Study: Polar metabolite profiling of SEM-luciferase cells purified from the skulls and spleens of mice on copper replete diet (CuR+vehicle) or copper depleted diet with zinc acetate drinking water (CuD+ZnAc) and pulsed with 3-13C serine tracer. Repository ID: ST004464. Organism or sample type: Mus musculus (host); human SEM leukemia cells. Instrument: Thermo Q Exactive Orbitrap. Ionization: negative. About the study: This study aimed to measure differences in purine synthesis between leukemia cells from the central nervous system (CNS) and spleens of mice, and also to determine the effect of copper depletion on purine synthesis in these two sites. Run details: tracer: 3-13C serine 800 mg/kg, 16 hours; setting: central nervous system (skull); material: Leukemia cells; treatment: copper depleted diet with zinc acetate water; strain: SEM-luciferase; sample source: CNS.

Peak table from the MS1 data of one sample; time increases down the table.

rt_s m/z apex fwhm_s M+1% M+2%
562 164.057 9.1e5 23 - -
562 586.994 7.8e5 22 - -
562 377.018 5.1e5 17 - -
562 279.948 4.9e5 16 - -
562 147.020 4.2e5 26 - -
562 167.989 4.0e5 17 - -
562 191.091 2.6e5 18 - -
563 365.055 2.2e6 13 22 -
563 73.030 1.8e6 20 - -
563 443.015 1.6e6 11 - -
563 161.010 1.3e6 71 - -
563 217.017 8.7e5 16 - -
563 465.067 5.5e5 11 - -
563 427.967 3.9e5 21 - -
563 259.042 3.5e5 5 - -
563 91.717 3.3e5 53 - -
563 140.983 2.4e5 17 - -
563 275.058 2.3e5 10 - -
564 425.005 3.1e6 13 - -
564 119.035 1.9e6 33 - -
564 130.999 1.5e6 24 - -
564 361.019 1.4e6 10 - -
564 405.031 1.1e6 15 - -
564 168.991 7.9e5 13 - -
564 789.146 7.8e5 11 - -
564 171.042 7.0e5 19 - -
564 213.002 6.8e5 31 - -
564 193.036 6.5e5 54 - -
564 361.040 6.2e5 15 - -
564 599.021 5.2e5 5 - -
564 364.058 5.1e5 15 - -
564 103.040 4.8e5 11 - -
564 538.084 4.3e5 16 - -
564 137.036 3.3e5 28 - -
566 83.014 3.5e6 31 - -
566 213.982 3.3e6 62 - -
566 71.014 2.8e6 16 - -
566 142.999 2.5e6 39 - -
566 152.981 2.0e6 18 - -
566 273.039 1.9e6 15 - -
